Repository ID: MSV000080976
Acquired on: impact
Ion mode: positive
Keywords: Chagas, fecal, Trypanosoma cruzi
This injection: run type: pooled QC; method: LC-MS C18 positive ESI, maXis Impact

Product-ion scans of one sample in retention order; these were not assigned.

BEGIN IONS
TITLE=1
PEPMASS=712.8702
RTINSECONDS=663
710.482 47
709.472 63
679.461 73
651.432 52
621.417 49
593.388 53
563.378 55
540.357 48
535.348 42
511.336 49
505.334 52
496.332 48
482.315 70
477.307 54
467.309 51
453.298 67
447.293 69
438.290 40
424.276 62
419.263 57
409.270 46
395.255 42
389.254 60
380.249 43
233.179 46
175.137 67
157.126 49
117.096 100
END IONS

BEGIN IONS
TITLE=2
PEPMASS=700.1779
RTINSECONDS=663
697.474 39
697.142 68
696.810 37
679.458 51
665.448 44
621.418 50
607.406 52
563.378 71
549.363 38
547.363 33
518.347 33
505.335 51
489.324 49
467.312 52
460.305 52
447.292 77
433.281 69
431.285 41
409.267 40
402.260 45
389.254 50
380.247 34
375.237 39
233.178 39
186.129 33
175.138 59
157.127 55
117.096 100
END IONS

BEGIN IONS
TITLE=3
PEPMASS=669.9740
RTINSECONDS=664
668.461 27
668.127 60
667.792 100
667.457 87
666.958 3
666.701 3
END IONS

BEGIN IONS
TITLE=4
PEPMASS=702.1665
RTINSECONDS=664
699.232 47
679.461 62
665.450 59
621.419 60
607.405 53
563.380 53
549.364 42
505.336 66
496.332 39
491.323 51
489.322 60
467.315 51
460.808 43
460.302 79
447.295 86
438.293 74
433.280 57
431.282 64
409.271 56
402.261 56
389.254 73
380.247 40
375.239 47
373.241 42
313.203 40
175.138 64
117.096 100
99.086 44
END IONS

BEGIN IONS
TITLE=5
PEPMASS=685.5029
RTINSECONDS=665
683.466 13
683.138 29
682.802 50
682.714 10
682.467 100
682.206 14
682.135 56
681.956 7
680.467 7
679.463 16
668.127 10
667.789 16
667.460 28
621.422 13
563.380 14
525.855 6
525.350 6
505.335 12
496.333 10
467.311 8
447.295 14
438.291 12
409.270 11
389.254 13
186.128 6
175.136 8
157.127 8
117.096 12
END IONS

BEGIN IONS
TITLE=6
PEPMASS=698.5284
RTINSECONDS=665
696.810 49
679.462 74
665.445 62
621.420 53
607.408 44
563.380 59
549.364 56
518.349 47
505.337 67
496.334 51
491.321 58
489.324 67
467.313 81
460.307 70
447.295 75
438.291 68
433.282 68
431.284 70
409.272 68
402.264 51
389.254 77
380.249 43
375.237 38
373.241 53
233.177 51
175.137 87
157.127 57
117.096 100
END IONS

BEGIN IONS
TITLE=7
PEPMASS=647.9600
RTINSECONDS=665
645.676 68
645.443 69
645.198 87
644.941 100
644.692 99
644.440 86
621.416 63
584.383 59
583.391 58
570.370 57
555.374 78
541.354 72
526.348 77
496.329 60
467.314 65
461.295 66
453.298 64
447.295 66
446.286 75
439.285 66
405.249 70
381.238 59
233.178 74
175.136 78
157.129 71
133.091 57
117.095 94
99.086 63
END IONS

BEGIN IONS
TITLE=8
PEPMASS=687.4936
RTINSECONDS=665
679.465 50
668.457 19
668.129 56
667.792 100
667.458 98
622.425 19
621.418 49
583.399 21
563.380 31
554.372 18
525.353 39
505.336 47
496.333 42
467.815 31
467.311 48
447.293 50
438.794 32
438.291 54
409.268 43
389.255 46
380.249 40
351.232 18
331.214 21
313.202 25
175.138 31
157.111 21
117.095 44
87.049 22
END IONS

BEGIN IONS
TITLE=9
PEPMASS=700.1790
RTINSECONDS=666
679.461 76
665.442 62
621.418 72
607.402 58
563.375 61
549.359 59
518.345 36
505.336 75
496.331 42
491.321 71
489.322 59
467.310 45
460.304 65
447.293 88
438.291 69
433.278 61
431.283 59
409.269 60
402.260 39
389.253 71
375.239 55
373.240 38
233.178 37
175.137 78
157.126 40
117.095 100
115.080 51
99.085 43
END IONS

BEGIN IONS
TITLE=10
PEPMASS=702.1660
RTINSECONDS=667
679.461 82
665.443 58
621.420 74
607.405 52
563.378 62
549.362 51
518.845 50
505.335 60
496.330 44
491.321 54
489.823 47
489.323 75
467.814 43
467.309 66
460.303 89
447.295 86
438.290 81
433.278 85
431.283 100
409.270 85
402.260 67
389.252 64
380.247 69
375.237 58
373.240 54
233.179 52
175.137 56
117.095 96
END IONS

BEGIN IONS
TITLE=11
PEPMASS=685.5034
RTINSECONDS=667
683.137 26
682.801 65
682.708 24
682.465 100
682.205 28
682.132 61
679.460 64
667.794 29
667.459 24
621.416 53
563.379 52
525.350 30
505.336 67
496.834 24
496.330 35
467.812 32
467.311 42
447.294 77
438.791 28
438.290 55
409.269 43
389.253 55
380.249 41
233.178 33
186.128 28
175.138 40
157.126 26
117.095 53
END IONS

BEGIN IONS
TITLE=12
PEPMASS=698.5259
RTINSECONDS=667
679.460 87
665.443 58
621.421 74
607.406 63
563.378 65
549.363 53
547.363 45
518.344 49
505.334 83
496.334 59
491.321 69
489.320 64
467.310 64
460.304 71
447.296 100
438.793 40
438.290 90
433.278 77
431.283 73
409.271 57
402.262 61
389.255 68
380.250 55
375.237 50
233.179 46
175.136 69
157.126 41
117.096 98
END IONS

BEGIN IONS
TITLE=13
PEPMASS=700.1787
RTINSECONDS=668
679.457 58
665.443 66
621.416 80
607.403 58
563.375 66
549.360 50
518.346 42
505.335 68
491.318 62
489.321 49
467.309 67
460.302 56
447.292 85
438.290 74
433.277 65
431.279 69
409.268 57
402.258 51
389.251 58
380.247 35
375.236 50
373.237 50
233.178 43
175.136 66
157.126 35
117.095 100
115.079 42
99.084 43
END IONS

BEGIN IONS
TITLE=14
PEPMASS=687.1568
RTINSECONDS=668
680.461 35
679.458 87
667.791 33
667.453 31
621.417 76
564.379 38
563.373 76
554.369 31
525.349 46
505.334 72
496.831 40
496.328 65
467.812 41
467.309 96
447.293 100
438.790 44
438.288 80
409.773 40
409.266 76
389.252 73
380.249 49
351.229 30
331.213 29
313.200 36
186.127 39
175.136 45
157.106 34
117.095 55
END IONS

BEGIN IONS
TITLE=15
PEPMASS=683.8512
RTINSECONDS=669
682.129 46
680.714 29
680.462 47
679.457 98
621.417 81
563.375 79
554.372 31
525.850 33
525.353 39
505.333 86
496.832 33
496.330 54
467.812 42
467.310 92
447.292 100
438.790 35
438.289 83
409.265 82
389.252 84
380.248 70
371.242 35
351.226 30
313.199 29
233.176 32
186.127 42
175.136 51
157.127 32
117.095 61
END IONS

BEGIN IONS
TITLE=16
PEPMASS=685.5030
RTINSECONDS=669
682.460 34
680.466 35
679.461 88
622.423 27
621.418 78
563.379 81
554.373 32
525.352 43
505.335 90
496.833 31
496.331 54
467.812 37
467.311 63
447.295 100
438.791 40
438.289 95
409.772 38
409.269 70
389.253 80
380.250 43
371.244 30
351.229 33
313.200 26
233.178 32
215.149 26
175.137 60
157.126 34
117.096 65
END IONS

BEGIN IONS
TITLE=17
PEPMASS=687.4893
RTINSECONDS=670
680.465 40
679.459 92
622.422 32
621.419 77
563.377 72
554.372 41
525.855 33
525.351 52
505.337 89
496.830 34
496.331 80
467.811 43
467.311 100
447.293 88
438.791 46
438.290 97
409.770 47
409.270 89
389.252 77
380.247 60
371.242 32
351.227 46
331.212 30
313.202 32
233.178 35
186.128 38
175.137 50
117.096 56
END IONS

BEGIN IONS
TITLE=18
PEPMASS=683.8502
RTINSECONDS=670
680.465 41
679.460 75
622.423 27
621.416 80
564.381 24
563.379 62
554.375 29
525.353 39
505.334 79
496.835 29
496.332 57
467.812 40
467.311 65
447.293 100
438.792 33
438.290 75
409.770 33
409.270 86
389.253 75
380.248 54
351.227 28
331.212 27
313.201 28
233.179 33
186.128 30
175.137 46
157.125 24
117.095 55
END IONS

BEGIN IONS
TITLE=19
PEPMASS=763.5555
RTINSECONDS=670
739.480 57
737.498 48
681.442 43
679.459 58
621.424 41
584.381 49
555.365 45
507.319 48
505.335 58
497.327 56
496.331 43
468.300 44
449.276 38
447.296 68
439.278 52
438.290 43
410.262 49
409.268 58
389.251 54
333.190 47
233.178 71
177.117 42
175.136 91
157.126 82
133.089 38
117.096 100
115.080 46
99.085 49
END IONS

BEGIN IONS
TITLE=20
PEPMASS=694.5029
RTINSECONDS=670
692.718 47
692.468 50
692.220 69
691.971 46
679.457 56
665.447 42
621.419 53
607.405 52
563.377 54
549.362 54
505.336 64
491.322 54
489.324 53
467.310 44
447.295 71
438.288 57
433.277 58
409.269 40
402.265 45
389.253 59
233.178 55
186.126 42
175.136 84
157.126 55
117.096 100
115.080 58
108.091 40
99.086 42
END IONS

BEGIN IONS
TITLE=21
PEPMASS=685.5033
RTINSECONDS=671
680.465 33
679.462 86
622.423 28
621.419 85
564.381 30
563.379 77
554.374 24
525.354 39
505.337 82
496.834 29
496.332 45
467.815 35
467.311 65
447.295 100
438.792 34
438.291 69
409.775 25
409.270 60
389.254 75
380.249 38
371.245 24
351.228 24
331.213 28
313.202 30
233.179 26
186.128 32
175.137 46
117.096 63
END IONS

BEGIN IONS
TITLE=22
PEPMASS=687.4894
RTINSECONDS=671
685.961 26
685.706 30
680.468 26
679.463 83
622.425 28
621.420 69
563.377 69
554.376 35
525.354 48
505.337 81
496.835 41
496.332 71
467.813 51
467.312 84
447.295 85
438.793 43
438.291 100
409.772 38
409.271 84
389.254 69
380.751 25
380.249 66
371.246 32
351.228 36
313.201 32
186.129 35
175.138 36
117.096 49
END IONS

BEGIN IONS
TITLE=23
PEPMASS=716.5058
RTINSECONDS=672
714.983 28
714.734 48
714.486 77
714.237 100
713.986 66
709.477 31
679.464 42
651.429 29
563.379 28
518.344 26
511.838 29
505.336 41
496.332 27
482.318 32
477.304 30
453.295 27
447.295 29
438.289 38
431.282 29
424.274 27
409.272 41
380.250 28
375.238 29
371.245 27
233.177 25
175.137 40
157.126 28
117.096 47
END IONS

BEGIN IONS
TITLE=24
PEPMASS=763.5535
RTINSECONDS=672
739.484 47
737.507 47
681.440 38
679.459 50
621.420 51
584.392 42
563.379 50
555.369 35
526.348 48
505.336 45
497.826 33
468.302 46
467.307 45
449.272 34
447.293 75
438.292 40
410.261 37
409.267 35
391.231 48
389.253 53
381.240 37
233.178 62
175.138 92
157.127 69
117.095 100
115.080 37
99.086 52
87.050 34
END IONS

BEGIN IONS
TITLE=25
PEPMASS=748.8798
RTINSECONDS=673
737.503 46
695.455 42
679.462 52
637.415 38
621.424 40
563.379 33
554.372 33
533.348 33
505.337 56
504.327 47
475.309 33
467.309 46
463.289 48
453.299 42
447.298 52
446.287 52
438.290 42
417.267 47
405.249 56
389.253 63
233.180 44
186.129 35
175.138 79
157.127 52
117.096 100
115.081 41
99.086 49
87.050 33
END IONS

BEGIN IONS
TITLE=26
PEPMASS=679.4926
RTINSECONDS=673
677.458 26
677.420 24
621.421 77
564.383 24
563.380 72
525.355 32
505.336 99
496.334 48
467.310 53
447.296 88
438.797 28
438.293 55
409.774 26
409.271 52
389.254 75
380.252 32
371.246 25
331.211 26
313.203 29
233.180 48
186.128 29
175.137 85
157.127 46
157.109 32
117.096 100
115.080 33
108.091 40
99.086 34
END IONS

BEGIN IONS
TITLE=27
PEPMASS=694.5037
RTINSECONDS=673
692.970 31
692.722 59
692.472 100
692.219 100
692.135 32
691.970 61
679.465 34
665.450 48
621.421 46
563.378 36
549.362 45
505.335 62
491.319 60
467.311 37
460.305 35
447.291 53
438.292 35
433.280 44
431.284 39
409.274 33
389.254 45
375.239 37
373.244 33
233.180 54
175.137 71
117.096 83
115.080 41
108.091 34
END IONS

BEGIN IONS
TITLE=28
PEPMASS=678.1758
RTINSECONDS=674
675.210 33
674.950 54
674.701 62
621.424 53
563.380 70
554.370 37
525.856 32
525.352 37
505.338 92
496.838 46
496.332 56
467.815 37
467.312 85
447.298 100
438.792 35
438.292 82
409.270 75
389.255 89
380.752 31
380.250 41
233.178 42
186.128 28
175.137 84
157.128 35
117.095 86
115.080 54
108.090 39
99.086 28
END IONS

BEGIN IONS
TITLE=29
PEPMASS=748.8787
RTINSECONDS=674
737.500 39
695.460 32
679.464 51
637.413 33
621.418 45
563.378 39
562.375 30
533.349 44
505.338 41
504.332 42
496.330 37
475.308 38
467.312 38
463.286 41
447.294 44
446.291 43
438.292 40
417.268 51
409.269 43
405.248 36
389.253 49
388.248 35
233.177 41
175.137 45
157.127 41
117.096 100
108.092 32
99.086 41
END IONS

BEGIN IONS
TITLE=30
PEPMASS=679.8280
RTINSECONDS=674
621.416 68
563.377 80
554.373 30
525.352 25
506.337 25
505.336 87
496.332 48
467.814 23
467.312 46
448.300 24
447.294 100
438.790 19
438.290 65
409.270 51
389.254 71
380.248 42
371.245 25
331.213 25
313.202 23
233.178 37
186.128 30
175.137 67
157.126 31
157.109 22
117.095 93
115.080 28
108.091 23
99.085 29
END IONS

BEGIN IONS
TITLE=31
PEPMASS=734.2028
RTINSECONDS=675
731.167 55
709.470 70
687.475 64
687.139 71
686.800 90
679.460 72
621.421 88
593.386 50
563.380 67
540.359 57
511.338 64
505.338 58
496.334 68
482.314 58
477.303 63
467.312 76
453.295 85
447.299 79
438.287 81
424.274 48
419.264 61
409.270 68
389.253 51
380.246 47
233.179 48
175.137 85
157.125 62
117.096 100
END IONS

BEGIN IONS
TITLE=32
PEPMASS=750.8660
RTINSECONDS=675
737.507 65
695.454 48
679.461 57
621.422 54
591.390 44
563.375 67
562.870 39
562.369 55
533.349 68
525.355 39
505.334 59
504.832 40
504.331 67
496.329 35
475.307 71
467.816 35
467.310 48
447.293 67
446.289 77
438.290 100
417.266 66
409.269 61
389.250 50
380.247 55
175.138 62
157.126 52
117.096 60
99.086 53
END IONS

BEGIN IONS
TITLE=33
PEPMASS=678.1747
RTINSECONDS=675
675.201 58
674.954 57
674.699 83
621.419 55
563.378 71
554.373 47
525.349 38
505.335 88
496.835 35
496.331 81
467.814 40
467.311 76
447.295 100
438.791 38
438.293 73
409.271 80
389.255 68
380.248 64
371.242 39
351.228 32
233.179 47
175.137 96
157.126 38
117.096 96
115.079 32
108.091 30
99.086 30
87.048 30
END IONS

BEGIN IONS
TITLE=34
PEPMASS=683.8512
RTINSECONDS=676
680.463 46
679.462 98
622.422 27
621.418 90
563.377 90
554.373 32
525.354 53
505.336 91
496.833 32
496.332 69
467.813 40
467.311 83
447.295 100
438.793 41
438.290 99
409.771 35
409.269 86
389.253 78
380.249 61
371.242 31
351.228 29
331.212 27
313.202 30
233.179 34
186.128 29
175.137 49
157.125 34
117.096 64
END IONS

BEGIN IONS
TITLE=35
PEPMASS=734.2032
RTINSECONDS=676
709.473 49
687.138 53
686.808 78
679.462 60
651.431 44
621.418 58
593.385 41
563.371 40
540.357 38
535.347 43
511.340 52
505.338 54
482.315 64
477.305 49
467.312 46
453.299 55
447.295 57
438.289 50
424.274 64
419.265 52
409.269 41
395.253 49
389.253 56
380.252 42
233.179 48
186.128 44
175.137 81
117.096 100
END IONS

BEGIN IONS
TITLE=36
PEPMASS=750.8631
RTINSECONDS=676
737.506 50
679.460 75
621.422 52
563.376 64
562.375 60
533.351 47
505.337 45
504.829 42
504.330 83
496.332 44
475.813 50
475.308 83
467.815 39
467.312 52
453.296 38
447.295 74
446.287 100
438.293 62
417.270 61
409.270 48
405.247 66
389.254 38
388.246 63
380.250 58
186.128 42
175.136 50
117.095 83
99.086 39
END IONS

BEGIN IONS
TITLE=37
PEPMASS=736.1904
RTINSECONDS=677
709.473 79
687.142 56
686.803 61
679.463 93
651.433 56
621.419 58
563.380 60
511.336 70
505.336 88
496.332 66
482.319 83
477.305 64
467.311 63
453.297 100
447.294 88
438.289 55
424.778 55
424.272 97
419.265 79
409.272 84
395.255 57
389.255 79
380.249 69
233.178 55
186.127 51
175.137 67
157.127 59
117.095 87
END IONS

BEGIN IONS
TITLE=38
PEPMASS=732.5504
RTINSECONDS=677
709.474 54
687.141 41
686.805 50
679.462 62
651.431 52
621.417 54
563.379 39
511.341 55
505.334 60
496.331 45
482.821 39
482.317 66
477.306 49
467.311 57
453.295 82
447.295 59
438.289 89
424.274 75
419.263 75
409.270 58
395.254 54
389.253 48
380.248 51
233.176 43
175.137 100
157.126 42
117.096 80
99.085 56
END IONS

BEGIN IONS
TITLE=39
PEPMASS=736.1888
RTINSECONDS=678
709.468 56
687.141 49
686.810 48
679.461 78
651.432 58
621.420 54
563.381 55
540.360 61
535.345 44
511.338 64
505.337 60
496.332 55
482.317 84
477.303 57
467.309 82
453.794 54
453.297 79
447.295 66
438.294 61
424.274 90
419.265 64
409.270 85
395.254 72
389.255 73
380.250 55
361.224 45
175.137 55
117.096 100
END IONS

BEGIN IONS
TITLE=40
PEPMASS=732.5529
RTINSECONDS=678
709.470 46
687.142 42
679.466 49
651.435 50
621.420 59
598.399 39
593.389 46
563.382 53
540.359 40
511.839 44
511.339 78
505.338 74
496.334 47
482.821 41
482.318 73
477.306 56
467.309 59
453.297 76
447.295 61
438.294 76
424.274 62
419.266 59
409.268 48
395.254 45
389.258 46
175.137 78
157.127 53
117.096 100
END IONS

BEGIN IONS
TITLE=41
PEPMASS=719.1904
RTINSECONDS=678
716.820 49
716.494 100
716.159 73
701.476 40
679.464 36
665.444 31
621.418 35
607.401 33
563.378 37
525.357 34
518.346 38
505.340 36
496.331 32
491.324 49
467.312 41
460.302 39
447.296 62
438.291 35
433.283 41
431.283 31
409.270 47
389.253 55
373.237 26
233.179 41
186.128 32
175.137 55
157.126 27
117.097 50
END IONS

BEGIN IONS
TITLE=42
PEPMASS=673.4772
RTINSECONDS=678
671.196 26
670.450 39
669.953 24
621.419 56
599.391 26
570.371 28
563.375 44
525.345 26
511.336 24
505.336 35
496.328 24
447.294 47
446.289 24
389.248 38
349.189 30
313.200 21
291.219 22
233.179 48
215.152 22
177.119 23
175.138 65
157.126 59
137.113 22
117.097 100
115.080 45
108.091 49
99.087 23
87.049 52
END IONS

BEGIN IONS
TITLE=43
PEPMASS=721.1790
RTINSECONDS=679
701.818 64
701.480 61
679.466 68
665.442 41
621.419 50
563.379 43
549.363 39
547.370 58
525.355 43
518.342 39
505.337 46
489.325 67
467.312 75
460.304 70
447.297 100
438.293 71
433.281 58
431.286 61
409.271 40
402.261 40
389.254 46
380.251 59
373.239 48
233.179 54
175.137 65
157.127 42
117.096 78
99.085 44
END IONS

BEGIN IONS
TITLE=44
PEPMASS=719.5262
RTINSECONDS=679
716.496 54
716.159 45
679.464 64
665.445 47
621.415 59
607.404 41
563.378 43
549.365 44
518.349 61
505.337 44
496.334 44
491.323 41
467.315 46
460.303 52
447.294 65
438.290 37
433.282 59
431.284 51
409.272 48
402.265 42
389.256 61
380.249 45
375.239 42
233.180 39
175.138 56
157.127 43
117.097 100
99.086 33
END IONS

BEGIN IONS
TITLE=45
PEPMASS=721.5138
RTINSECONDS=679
701.481 55
679.468 95
665.447 57
621.421 71
563.380 61
549.364 58
547.368 50
525.354 53
518.346 82
505.339 94
496.331 59
491.319 51
489.324 86
467.312 94
460.806 60
460.304 60
447.296 75
438.292 99
433.282 54
431.284 100
409.268 77
402.262 70
380.250 77
375.240 57
175.138 88
157.129 50
117.095 85
115.081 51
END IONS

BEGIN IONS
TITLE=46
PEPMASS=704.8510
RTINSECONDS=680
703.227 30
702.981 17
702.820 11
702.483 27
702.150 66
701.819 100
701.483 59
687.480 11
687.141 26
686.808 42
685.460 6
679.461 12
621.421 12
563.382 12
554.377 6
505.339 13
496.336 13
467.816 6
467.313 12
447.298 10
438.794 7
438.293 12
409.268 12
380.251 10
175.137 8
117.095 12
115.080 6
87.050 7
END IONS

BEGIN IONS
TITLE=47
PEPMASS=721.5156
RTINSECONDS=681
679.464 55
665.447 52
621.424 61
607.407 38
563.383 47
549.367 44
518.346 45
505.337 51
496.335 55
491.319 50
489.326 66
467.313 64
460.304 62
447.296 84
438.792 36
438.290 74
433.285 66
431.282 83
409.271 60
402.264 67
389.256 44
380.247 33
375.239 35
373.242 35
186.130 33
175.137 57
157.127 36
117.096 100
END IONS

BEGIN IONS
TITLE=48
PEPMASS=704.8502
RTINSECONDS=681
703.231 41
702.977 31
702.820 12
702.487 33
702.151 48
701.816 100
701.482 64
687.479 18
687.139 29
686.807 40
679.464 25
621.422 17
563.378 17
525.361 15
505.338 21
496.835 10
496.337 20
467.314 22
447.297 25
438.796 13
438.291 23
409.272 19
389.255 19
380.249 11
186.129 10
175.138 16
117.096 18
115.080 11
END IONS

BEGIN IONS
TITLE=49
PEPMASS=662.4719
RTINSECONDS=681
660.446 45
660.185 48
642.424 40
578.374 41
577.880 40
563.373 56
562.878 39
540.362 60
526.346 75
519.841 49
512.337 45
504.329 54
497.329 40
490.320 40
476.299 54
468.802 40
468.305 52
447.289 77
439.279 41
405.247 45
403.250 57
395.256 49
391.236 42
388.248 45
233.185 50
175.138 100
117.095 76
115.082 57
END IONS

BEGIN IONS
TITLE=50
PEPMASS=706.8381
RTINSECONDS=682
703.976 17
703.731 22
703.481 45
703.232 35
687.809 21
687.476 66
687.140 100
686.810 96
679.462 40
621.419 29
563.379 31
554.375 21
525.355 40
505.335 37
496.835 21
496.334 42
467.817 20
467.313 48
447.296 48
438.794 22
438.292 42
409.271 35
389.254 36
380.249 27
351.231 18
233.180 19
175.139 18
117.096 26
END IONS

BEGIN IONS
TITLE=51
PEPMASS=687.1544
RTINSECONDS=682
685.457 48
680.467 31
679.464 93
622.425 27
621.418 75
563.378 72
554.375 45
525.856 32
525.354 60
505.338 87
496.837 45
496.333 82
467.813 41
467.312 88
447.296 100
438.791 46
438.291 82
409.772 42
409.271 86
389.254 78
380.752 31
380.251 67
371.244 29
351.227 31
313.201 37
186.129 32
175.138 45
117.096 66
END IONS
